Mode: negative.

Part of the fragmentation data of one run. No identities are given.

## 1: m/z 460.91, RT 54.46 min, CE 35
# Mass Height
415.86 5.1
414.90 3.3
413.94 2.2
403.87 11.7
402.79 100.0
392.78 4.2
325.02 2.2
304.14 2.7
218.90 8.9
160.94 7.8

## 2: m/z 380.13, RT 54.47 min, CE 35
# Mass Height
346.10 5.7
334.92 3.6
310.86 3.6
306.08 3.0
303.01 17.7
302.00 100.0
266.23 5.1
264.95 48.1
242.86 3.4

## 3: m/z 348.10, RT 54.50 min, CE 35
# Mass Height
305.13 9.5
304.01 93.7
290.86 39.7
278.91 7.2
207.99 6.8
206.96 100.0

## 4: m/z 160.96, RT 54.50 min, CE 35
# Mass Height
160.86 100.0
147.06 4.4
125.00 53.5
117.00 3.0
100.94 5.9
88.82 2.7
72.81 3.0

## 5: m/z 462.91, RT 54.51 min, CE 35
# Mass Height
418.01 2.1
415.94 3.5
405.89 14.6
404.81 100.0
404.03 20.1
394.83 3.8
221.04 3.8
218.90 5.7
160.89 2.1

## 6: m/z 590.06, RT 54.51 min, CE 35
# Mass Height
541.86 27.6
533.19 20.6
531.91 67.4
522.86 100.0
522.17 28.3
520.74 18.5
448.91 96.7
305.01 19.3
304.10 84.0
206.95 54.1

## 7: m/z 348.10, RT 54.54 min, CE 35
# Mass Height
304.97 5.0
303.99 98.9
290.84 40.6
278.90 6.0
208.09 4.0
206.94 100.0

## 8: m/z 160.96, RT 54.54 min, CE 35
# Mass Height
160.89 100.0
129.82 9.8
127.14 4.7
125.81 6.4
124.86 35.0
113.12 3.9

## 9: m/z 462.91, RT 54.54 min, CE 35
# Mass Height
416.96 3.5
415.85 4.1
405.85 18.3
404.79 100.0
404.08 24.6
402.79 7.6
394.80 4.8
221.09 4.5
218.82 7.3
160.99 2.6

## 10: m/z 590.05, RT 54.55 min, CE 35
# Mass Height
533.01 19.4
531.93 63.7
522.83 100.0
462.86 24.8
449.91 22.4
448.95 88.7
369.96 20.0
305.28 15.8
304.03 80.9
207.01 74.8

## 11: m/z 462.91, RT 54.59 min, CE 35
# Mass Height
416.83 4.0
415.89 4.3
405.84 18.0
404.84 100.0
404.19 22.1
395.75 2.4
394.93 4.0
221.00 4.8
218.89 8.2
161.02 2.8

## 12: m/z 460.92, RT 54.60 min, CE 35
# Mass Height
416.18 6.0
413.89 5.2
403.90 15.9
402.80 100.0
392.80 6.1
304.15 3.2
218.93 7.4
160.99 4.2

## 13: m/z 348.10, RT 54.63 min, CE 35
# Mass Height
305.14 5.8
304.05 100.0
290.86 36.3
278.90 5.8
207.99 4.0
206.97 93.6

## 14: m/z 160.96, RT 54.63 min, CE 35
# Mass Height
160.90 100.0
125.90 3.2
124.85 57.6
115.80 3.1
112.93 2.1
102.86 8.3

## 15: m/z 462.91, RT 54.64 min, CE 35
# Mass Height
417.05 2.8
415.74 3.2
405.79 18.4
404.80 100.0
403.77 12.3
394.86 3.8
221.00 7.6
220.00 2.2
218.91 4.6
162.97 3.0

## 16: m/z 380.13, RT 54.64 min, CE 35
# Mass Height
346.02 4.8
322.89 3.6
320.85 2.2
310.86 3.3
305.96 3.5
303.17 17.6
302.08 100.0
266.19 3.9
265.01 38.7
242.79 3.4

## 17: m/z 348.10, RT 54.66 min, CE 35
# Mass Height
305.04 4.9
304.02 97.8
290.80 39.9
280.97 2.4
278.89 6.4
208.08 3.0
206.95 100.0

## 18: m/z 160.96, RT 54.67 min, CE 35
# Mass Height
160.88 100.0
130.97 3.6
126.98 5.6
125.79 10.3
124.99 74.1
98.89 2.4
89.00 6.4
58.92 8.4

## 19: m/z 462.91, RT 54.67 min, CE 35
# Mass Height
416.96 3.3
415.85 3.5
405.80 19.1
404.87 100.0
404.18 26.7
394.88 3.9
220.89 8.9
218.90 5.7
162.95 3.0
160.98 2.9

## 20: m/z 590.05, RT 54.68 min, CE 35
# Mass Height
541.82 28.8
531.90 60.5
522.82 100.0
521.36 19.8
520.25 22.0
462.75 19.6
448.83 87.8
305.18 17.4
304.09 80.9
206.97 56.2

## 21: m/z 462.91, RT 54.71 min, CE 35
# Mass Height
416.04 3.1
405.75 14.7
404.86 100.0
403.97 17.5
402.80 3.4
394.79 4.7
220.89 4.0
220.17 2.8
218.85 5.4
160.87 2.9

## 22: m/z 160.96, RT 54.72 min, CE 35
# Mass Height
160.96 100.0
132.71 2.1
126.81 3.2
126.04 7.0
124.94 46.7
115.00 1.7

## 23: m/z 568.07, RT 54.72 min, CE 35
# Mass Height
521.96 8.0
506.23 7.4
500.75 7.3
499.84 8.6
498.67 7.1
432.61 10.0
347.81 100.0
303.98 10.8
219.03 8.4
207.04 20.2

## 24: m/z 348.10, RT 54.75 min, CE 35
# Mass Height
305.03 5.9
303.97 96.3
290.84 36.1
280.89 2.1
278.84 5.4
208.03 3.2
206.96 100.0

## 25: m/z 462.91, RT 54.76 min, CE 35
# Mass Height
416.91 2.9
415.68 2.5
405.84 16.9
404.83 100.0
403.87 12.8
402.70 2.9
394.86 4.0
220.97 5.2
218.97 6.4
160.92 3.1

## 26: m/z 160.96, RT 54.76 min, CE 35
# Mass Height
160.87 100.0
142.98 5.4
132.93 3.3
130.78 4.0
125.79 11.3
124.89 35.0
119.91 1.8
101.83 2.1

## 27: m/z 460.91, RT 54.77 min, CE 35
# Mass Height
416.91 2.8
415.87 2.9
414.81 2.2
413.87 2.9
403.88 11.9
402.80 100.0
392.83 4.7
218.99 9.0
160.98 4.0

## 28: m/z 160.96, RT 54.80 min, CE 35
# Mass Height
161.00 100.0
132.00 1.9
131.31 3.3
125.73 1.6
124.92 48.5
117.12 4.3
97.09 2.7
88.78 2.2
83.00 3.3

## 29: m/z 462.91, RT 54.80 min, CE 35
# Mass Height
417.10 3.3
415.83 2.9
405.80 16.7
404.81 100.0
403.86 11.9
402.73 5.9
286.83 2.4
220.99 3.9
218.86 6.7
162.91 2.8

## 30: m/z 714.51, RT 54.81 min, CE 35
# Mass Height
668.27 13.4
666.97 18.8
657.74 11.5
654.68 14.1
646.64 16.3
644.72 14.7
473.14 17.1
452.18 16.9
279.20 100.0
255.33 20.2

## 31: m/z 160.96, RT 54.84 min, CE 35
# Mass Height
160.96 100.0
142.99 3.2
133.02 1.4
127.13 3.8
124.96 59.8
116.94 5.8
114.95 2.1

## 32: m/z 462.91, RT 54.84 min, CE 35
# Mass Height
445.33 2.7
417.82 2.5
415.66 3.3
405.95 14.0
404.88 100.0
404.04 17.3
403.12 4.5
394.91 3.5
220.99 3.1
218.94 6.5

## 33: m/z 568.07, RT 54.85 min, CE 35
# Mass Height
521.81 9.9
509.20 7.8
506.18 7.0
500.96 7.5
500.21 4.9
498.36 8.7
349.07 5.7
347.78 100.0
304.10 22.4
207.03 18.7

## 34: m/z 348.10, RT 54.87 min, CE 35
# Mass Height
305.17 4.6
304.04 100.0
290.86 35.6
278.89 7.3
208.08 4.6
206.99 96.7

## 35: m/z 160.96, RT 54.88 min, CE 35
# Mass Height
160.88 100.0
130.90 3.8
126.02 3.6
125.02 78.5
120.86 2.0
118.21 2.2
116.97 5.6
116.14 2.4
100.91 2.4
85.07 6.6

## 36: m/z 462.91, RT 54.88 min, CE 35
# Mass Height
417.16 2.8
415.87 3.2
405.87 14.4
404.81 100.0
403.91 14.8
394.44 3.4
286.69 2.3
220.86 3.6
218.84 4.8
160.98 2.8

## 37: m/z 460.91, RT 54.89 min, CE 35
# Mass Height
416.05 2.6
413.83 4.8
403.91 13.0
402.81 100.0
392.87 3.6
218.94 11.0
160.90 4.5

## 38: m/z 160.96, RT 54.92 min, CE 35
# Mass Height
160.88 100.0
143.10 9.1
133.08 5.0
125.77 2.4
124.94 93.5
117.88 6.2
97.17 4.1
58.95 4.4

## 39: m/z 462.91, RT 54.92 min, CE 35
# Mass Height
417.11 2.8
405.90 17.4
404.80 100.0
403.80 12.5
402.78 2.2
394.89 3.9
220.91 4.9
218.89 5.7

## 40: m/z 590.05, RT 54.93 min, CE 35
# Mass Height
543.00 19.1
541.85 19.2
532.95 23.4
531.94 76.6
522.83 100.0
520.73 24.1
462.76 27.6
448.90 83.2
303.97 79.2
206.99 61.0

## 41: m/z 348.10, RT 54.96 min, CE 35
# Mass Height
305.12 5.8
304.04 100.0
290.93 40.5
280.87 2.7
278.85 5.5
208.08 4.6
206.99 99.9

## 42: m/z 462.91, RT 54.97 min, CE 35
# Mass Height
416.84 2.4
415.83 2.9
405.96 15.3
404.87 100.0
404.04 15.8
402.92 2.7
394.83 3.7
221.00 4.0
218.99 4.7
163.03 2.5

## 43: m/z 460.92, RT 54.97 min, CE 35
# Mass Height
442.43 2.5
416.02 3.1
414.82 3.6
413.85 3.9
403.92 20.7
402.82 100.0
392.86 6.5
304.10 3.4
218.91 9.8
160.89 7.0

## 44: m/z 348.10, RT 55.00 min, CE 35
# Mass Height
305.19 6.2
304.06 99.6
290.81 40.9
278.92 5.8
208.09 3.9
206.96 100.0

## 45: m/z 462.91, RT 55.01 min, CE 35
# Mass Height
417.66 2.6
416.89 3.0
415.90 2.5
405.91 13.8
404.85 100.0
404.00 13.2
402.88 3.0
394.86 4.2
220.84 5.0
218.84 5.7

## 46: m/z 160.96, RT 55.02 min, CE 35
# Mass Height
160.87 100.0
143.00 1.2
131.09 1.2
129.87 2.1
125.86 4.8
124.93 18.4
118.02 2.7
116.95 1.7
116.02 1.8
113.04 2.9

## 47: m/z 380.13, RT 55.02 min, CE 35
# Mass Height
346.08 3.1
337.03 2.1
334.92 2.5
320.73 2.3
310.84 5.0
303.16 16.4
302.07 100.0
266.05 7.8
264.99 41.0
242.75 2.7

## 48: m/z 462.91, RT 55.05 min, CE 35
# Mass Height
405.92 11.6
404.84 100.0
404.06 18.0
402.87 2.4
394.90 5.7
220.95 3.9
218.95 6.0
160.85 2.2

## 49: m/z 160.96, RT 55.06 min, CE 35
# Mass Height
160.97 100.0
132.99 3.1
125.93 5.5
125.01 59.5
115.97 4.3
93.00 2.9
85.16 6.0

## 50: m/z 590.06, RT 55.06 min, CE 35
# Mass Height
542.95 15.5
541.87 14.5
532.91 18.3
531.96 53.5
522.65 100.0
520.84 16.9
462.72 16.2
448.87 63.4
304.01 51.5
207.04 40.8

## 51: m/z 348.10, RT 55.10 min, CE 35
# Mass Height
305.07 7.6
304.06 100.0
290.90 36.0
280.93 2.1
278.98 8.0
208.01 3.8
206.97 95.2

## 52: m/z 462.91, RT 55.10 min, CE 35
# Mass Height
418.06 4.2
415.80 3.6
405.76 17.0
404.80 100.0
404.12 23.9
402.97 3.9
394.91 4.3
220.96 5.1
218.89 7.1
162.91 3.3

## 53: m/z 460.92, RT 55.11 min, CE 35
# Mass Height
415.90 5.2
414.79 2.5
413.79 3.3
403.83 12.8
402.81 100.0
392.95 6.0
304.11 4.0
218.96 10.3
207.06 2.7
160.90 5.3

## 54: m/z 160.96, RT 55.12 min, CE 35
# Mass Height
160.83 100.0
131.14 5.1
127.19 2.0
124.94 64.2

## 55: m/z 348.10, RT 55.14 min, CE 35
# Mass Height
305.03 7.6
304.00 89.5
290.82 38.4
280.87 2.4
278.83 6.0
207.98 4.1
207.00 100.0

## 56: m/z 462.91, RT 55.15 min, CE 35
# Mass Height
416.75 2.4
405.82 16.7
404.85 100.0
404.09 16.5
403.05 3.0
220.99 3.7
218.94 9.6
162.89 2.2
160.93 3.4

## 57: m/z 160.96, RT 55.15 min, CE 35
# Mass Height
160.96 100.0
127.03 3.5
124.92 42.4
116.07 1.2
103.17 2.5
101.13 2.2
89.03 2.4
81.02 1.3
70.79 1.4

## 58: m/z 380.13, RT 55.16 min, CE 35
# Mass Height
346.04 2.0
320.95 2.1
310.78 3.9
306.01 3.3
303.01 15.5
302.02 100.0
266.03 4.1
265.00 38.0
242.87 2.5

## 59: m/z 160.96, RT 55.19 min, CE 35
# Mass Height
160.99 100.0
126.01 11.0
124.91 64.6
117.07 9.5
88.81 2.7

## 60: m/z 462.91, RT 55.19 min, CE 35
# Mass Height
417.02 4.3
415.95 2.6
405.93 14.0
404.83 100.0
404.07 16.9
403.13 3.9
220.90 6.2
218.89 4.9
162.97 3.5
160.96 3.2

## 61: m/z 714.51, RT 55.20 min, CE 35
# Mass Height
670.95 14.5
668.87 16.5
667.56 16.9
666.52 16.5
656.77 17.5
654.45 21.9
644.61 15.4
452.22 32.1
279.22 100.0
255.11 19.2

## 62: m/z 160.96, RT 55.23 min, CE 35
# Mass Height
160.93 100.0
143.12 1.5
140.89 2.1
138.28 1.7
130.94 5.6
126.02 3.1
124.97 39.7
115.85 2.0
99.10 2.2
89.12 2.1

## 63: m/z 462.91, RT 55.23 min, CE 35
# Mass Height
416.99 3.5
415.85 3.7
405.80 14.1
404.83 100.0
404.00 18.3
394.81 2.8
220.95 4.8
218.83 3.7
162.83 3.1
160.95 2.6

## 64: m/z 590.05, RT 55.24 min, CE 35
# Mass Height
542.89 23.1
533.09 17.6
531.94 52.5
522.76 100.0
520.65 24.3
462.76 16.7
449.79 16.0
448.84 77.3
304.08 76.6
206.95 46.1

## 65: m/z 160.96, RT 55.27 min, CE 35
# Mass Height
160.99 100.0
131.79 2.6
129.82 1.8
125.87 3.3
124.92 55.3
116.88 3.2
114.69 2.2
113.06 2.2
99.17 2.8
92.85 4.7

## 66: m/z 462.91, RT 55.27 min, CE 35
# Mass Height
417.71 2.2
417.00 2.3
415.94 3.0
405.82 15.9
404.86 100.0
403.97 18.5
394.92 4.0
220.95 4.7
218.92 4.9
163.08 3.1

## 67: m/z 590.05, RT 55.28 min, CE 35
# Mass Height
532.01 52.2
531.28 17.7
522.87 100.0
520.31 33.9
449.77 19.3
448.83 79.9
369.91 14.7
305.06 14.5
304.04 69.7
207.04 70.2

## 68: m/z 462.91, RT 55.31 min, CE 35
# Mass Height
419.12 2.3
416.82 3.5
405.91 9.9
404.80 100.0
403.79 10.0
394.94 2.6
394.32 2.7
221.01 6.6
218.94 6.2
160.82 4.0

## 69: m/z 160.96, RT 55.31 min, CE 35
# Mass Height
160.96 100.0
143.14 5.5
131.17 4.3
129.97 3.1
126.02 7.2
124.95 53.6
120.04 2.8
117.29 3.5

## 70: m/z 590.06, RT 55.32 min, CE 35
# Mass Height
531.80 83.7
522.87 99.0
522.15 29.1
520.76 23.7
519.99 26.7
462.65 23.9
449.87 24.4
448.81 100.0
303.98 65.1
206.96 70.7

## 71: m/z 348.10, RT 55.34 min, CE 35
# Mass Height
320.95 2.3
305.13 6.8
304.05 100.0
290.87 41.9
280.98 2.4
278.80 6.7
208.09 5.1
206.98 96.5

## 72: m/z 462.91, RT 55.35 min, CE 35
# Mass Height
417.02 4.3
415.81 3.6
405.88 16.3
404.82 100.0
403.88 13.0
394.99 3.0
220.95 4.8
218.89 6.5
162.92 3.3
160.94 2.3

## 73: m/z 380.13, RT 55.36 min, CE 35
# Mass Height
346.00 4.5
334.74 2.9
320.84 2.3
310.85 5.0
305.86 3.1
303.04 11.1
302.04 100.0
266.02 4.7
265.02 36.0
242.73 2.5

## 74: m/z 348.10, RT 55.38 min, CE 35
# Mass Height
320.92 2.2
304.99 5.5
304.02 100.0
290.83 38.4
278.94 5.7
208.06 4.7
206.96 91.6

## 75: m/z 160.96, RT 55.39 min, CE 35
# Mass Height
160.97 100.0
131.04 2.2
127.02 7.7
126.03 5.8
124.96 57.9
116.00 5.8
58.86 5.6

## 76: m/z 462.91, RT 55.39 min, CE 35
# Mass Height
417.93 2.4
415.89 3.0
405.89 18.2
404.83 100.0
404.08 18.8
395.00 3.9
220.92 5.1
218.92 6.8
162.87 3.2
160.86 3.8

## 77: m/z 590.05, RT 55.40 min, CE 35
# Mass Height
543.71 20.5
542.84 18.9
541.83 13.4
531.84 57.7
522.72 100.0
520.77 18.2
520.05 12.9
448.89 71.6
304.04 71.3
207.04 40.9

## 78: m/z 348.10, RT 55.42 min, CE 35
# Mass Height
304.94 6.6
304.03 98.4
290.87 41.3
280.91 2.1
278.83 5.6
208.04 4.6
207.03 100.0

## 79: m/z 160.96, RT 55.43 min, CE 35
# Mass Height
160.88 100.0
132.93 3.2
131.05 2.5
127.06 3.0
126.16 1.9
124.90 51.0
113.04 1.4
89.04 3.8
85.10 1.5
72.72 5.8

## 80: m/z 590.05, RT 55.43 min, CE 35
# Mass Height
543.23 31.2
541.96 39.3
531.90 80.2
522.79 100.0
521.85 32.0
520.54 36.4
462.89 29.2
448.86 99.5
304.17 88.6
207.09 54.2

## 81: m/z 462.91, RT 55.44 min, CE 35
# Mass Height
417.86 2.7
415.90 4.3
405.77 17.2
404.87 100.0
404.02 17.0
394.90 2.9
220.86 3.9
218.93 5.6
162.99 3.1
161.06 2.6

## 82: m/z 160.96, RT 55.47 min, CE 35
# Mass Height
160.94 100.0
131.81 4.1
129.91 5.8
127.30 2.7
125.89 2.3
125.00 60.4
121.15 2.7
117.98 3.8
115.86 3.5
103.03 2.3

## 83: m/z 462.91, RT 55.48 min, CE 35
# Mass Height
416.91 3.5
415.87 3.2
405.81 17.0
404.77 100.0
403.61 11.9
394.91 3.6
220.93 5.8
218.88 4.1
162.91 3.2

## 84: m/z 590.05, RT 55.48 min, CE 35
# Mass Height
545.96 7.9
543.91 11.2
532.90 13.1
531.80 48.1
522.79 100.0
520.75 9.2
520.00 11.0
448.90 62.1
304.02 60.7
207.10 49.3

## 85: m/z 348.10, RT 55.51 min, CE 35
# Mass Height
305.07 6.2
304.03 100.0
290.90 35.1
280.92 2.6
278.91 5.0
208.10 3.6
206.97 92.0

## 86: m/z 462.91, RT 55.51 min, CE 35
# Mass Height
416.93 2.8
405.83 16.1
404.72 100.0
403.07 2.7
394.84 3.2
394.04 2.0
220.94 4.6
218.87 4.3
160.90 2.5

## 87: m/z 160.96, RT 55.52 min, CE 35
# Mass Height
160.96 100.0
142.20 3.8
130.87 1.8
125.56 2.8
124.87 47.2
97.11 1.5
80.87 1.8
59.10 1.8

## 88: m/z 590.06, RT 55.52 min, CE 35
# Mass Height
542.96 15.5
541.83 23.8
531.91 62.3
522.76 97.9
521.97 23.2
520.67 17.1
450.05 20.4
448.81 100.0
304.12 72.5
207.05 49.3

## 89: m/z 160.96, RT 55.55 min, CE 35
# Mass Height
160.94 100.0
125.01 42.6
115.99 2.9
97.00 2.2

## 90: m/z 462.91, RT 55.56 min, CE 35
# Mass Height
416.96 4.6
415.79 3.2
405.92 20.6
404.87 100.0
404.20 23.6
402.92 13.7
394.94 4.1
220.94 5.1
218.86 8.4
161.05 2.9

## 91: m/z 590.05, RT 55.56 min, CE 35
# Mass Height
544.10 28.3
532.04 66.7
522.83 100.0
521.91 27.2
521.00 17.3
520.10 24.7
462.81 24.1
448.86 93.8
304.09 70.0
207.03 69.3

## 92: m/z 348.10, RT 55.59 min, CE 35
# Mass Height
305.06 6.3
304.01 100.0
290.94 39.3
278.93 4.7
208.00 4.9
207.02 95.1

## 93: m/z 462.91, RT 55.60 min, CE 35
# Mass Height
418.04 2.1
417.14 2.7
415.87 4.9
405.84 17.8
404.82 100.0
404.12 17.6
402.87 2.9
220.99 5.0
218.94 8.9
161.05 2.1

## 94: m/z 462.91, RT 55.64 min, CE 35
# Mass Height
416.83 3.2
415.76 2.7
405.83 16.6
404.87 100.0
404.17 21.1
403.03 2.7
394.92 4.4
220.85 6.8
218.98 6.4
163.05 2.4

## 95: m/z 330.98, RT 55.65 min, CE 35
# Mass Height
330.96 47.0
313.18 34.7
287.84 41.3
286.83 67.5
286.04 62.2
284.98 19.3
272.89 100.0
220.98 20.9
218.97 63.1
180.85 15.3

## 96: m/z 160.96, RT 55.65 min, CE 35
# Mass Height
160.96 100.0
141.12 1.9
131.01 7.5
124.94 54.2
121.07 3.9
114.12 2.7
80.85 2.6

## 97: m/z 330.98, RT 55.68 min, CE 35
# Mass Height
330.95 100.0
313.12 21.4
287.98 58.8
286.93 85.8
285.84 59.1
284.98 18.0
272.98 99.7
232.23 15.5
221.01 15.7
218.93 48.3

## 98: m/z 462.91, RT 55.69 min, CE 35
# Mass Height
444.95 3.0
416.82 3.5
405.87 17.4
404.81 100.0
404.02 21.7
403.23 2.8
394.71 5.5
220.80 6.0
218.94 7.8
160.95 2.6

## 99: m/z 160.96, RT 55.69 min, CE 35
# Mass Height
160.96 100.0
130.96 3.9
127.06 1.7
124.91 53.6
117.97 1.7
116.94 2.4
116.28 2.5
93.20 2.2
73.05 5.2
58.98 2.5

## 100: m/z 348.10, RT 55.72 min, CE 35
# Mass Height
304.97 8.7
303.98 100.0
290.93 33.0
280.92 2.7
278.83 5.8
208.06 4.7
207.01 89.3

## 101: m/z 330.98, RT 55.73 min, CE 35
# Mass Height
330.86 94.4
313.21 47.2
287.92 49.3
286.97 89.9
285.98 28.0
285.28 23.7
272.98 100.0
220.85 14.6
218.94 82.8
180.93 53.9

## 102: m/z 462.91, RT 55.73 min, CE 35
# Mass Height
419.03 2.7
416.98 2.7
415.80 4.5
405.90 17.7
404.83 100.0
404.06 18.2
402.96 4.2
220.92 4.4
218.96 4.9
160.88 3.9

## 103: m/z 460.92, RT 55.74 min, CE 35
# Mass Height
416.80 2.4
415.64 2.6
413.63 5.4
403.88 14.7
402.83 100.0
392.82 7.2
303.98 2.4
218.84 9.5
207.03 2.8
160.97 5.0

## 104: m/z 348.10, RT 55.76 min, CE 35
# Mass Height
305.16 6.1
304.07 100.0
290.90 35.4
278.86 7.0
208.11 3.4
207.02 89.1

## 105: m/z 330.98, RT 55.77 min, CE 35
# Mass Height
330.92 68.6
313.09 36.5
287.95 31.3
286.82 83.1
285.91 37.7
285.08 35.4
272.86 100.0
262.98 25.8
218.91 48.4
180.96 25.7

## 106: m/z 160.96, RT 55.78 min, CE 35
# Mass Height
160.93 100.0
146.02 3.3
142.93 14.6
130.81 6.4
126.84 2.4
125.96 2.7
124.85 70.4
116.94 2.6
114.90 9.2
72.84 10.1

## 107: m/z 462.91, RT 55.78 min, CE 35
# Mass Height
416.86 2.7
415.91 3.3
405.81 21.1
404.81 100.0
404.06 19.4
402.87 3.2
394.77 4.7
220.91 6.9
218.90 8.4
161.00 3.0

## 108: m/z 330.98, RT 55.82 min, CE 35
# Mass Height
330.95 47.1
313.02 28.9
288.02 14.7
286.87 65.1
286.07 33.9
284.37 9.8
272.80 100.0
234.96 12.6
218.85 68.2
180.93 16.8

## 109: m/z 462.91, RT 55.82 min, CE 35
# Mass Height
415.94 2.8
405.84 17.3
404.85 100.0
404.06 16.0
403.21 3.2
394.78 5.6
220.98 5.8
220.08 2.2
218.92 5.4
160.86 2.6

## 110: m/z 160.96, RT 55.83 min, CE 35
# Mass Height
161.02 100.0
143.21 1.7
126.92 2.2
125.65 2.4
124.93 44.4
89.00 4.6
86.90 2.4

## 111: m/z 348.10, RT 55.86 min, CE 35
# Mass Height
305.00 6.5
304.03 100.0
290.87 38.0
278.87 6.4
208.06 4.3
207.03 99.7

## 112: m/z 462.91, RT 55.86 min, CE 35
# Mass Height
417.89 2.1
416.89 2.3
405.83 14.3
404.83 100.0
404.03 14.1
402.81 3.9
394.70 5.4
220.97 4.9
218.80 4.8
161.05 2.6

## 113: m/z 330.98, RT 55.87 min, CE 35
# Mass Height
330.98 31.1
313.15 24.0
311.31 14.0
288.00 19.0
286.77 96.7
285.57 29.0
273.89 11.6
272.91 100.0
220.84 9.4
218.95 44.8

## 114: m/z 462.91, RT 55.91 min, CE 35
# Mass Height
405.86 19.4
404.84 100.0
404.06 16.1
402.68 3.0
395.15 3.5
220.95 6.0
218.96 6.3
163.03 2.4
161.05 3.4

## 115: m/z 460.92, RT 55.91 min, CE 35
# Mass Height
416.90 2.3
414.83 2.7
413.74 3.1
403.83 13.5
402.80 100.0
392.87 5.2
304.02 3.4
218.93 8.9
207.01 2.3
160.90 3.2

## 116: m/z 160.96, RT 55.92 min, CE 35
# Mass Height
161.00 100.0
143.59 1.8
142.95 4.2
133.00 5.9
131.21 2.0
126.17 2.7
124.93 47.7
117.02 4.5
116.13 1.5
93.16 1.6

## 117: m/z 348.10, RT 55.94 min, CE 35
# Mass Height
305.06 7.0
304.01 100.0
290.92 41.2
280.99 2.6
278.94 5.8
208.11 4.5
207.00 93.2

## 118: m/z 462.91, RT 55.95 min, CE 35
# Mass Height
416.90 2.2
415.81 2.1
405.92 14.1
404.81 100.0
403.88 13.2
394.92 2.9
220.93 6.0
218.96 3.0
162.92 3.6
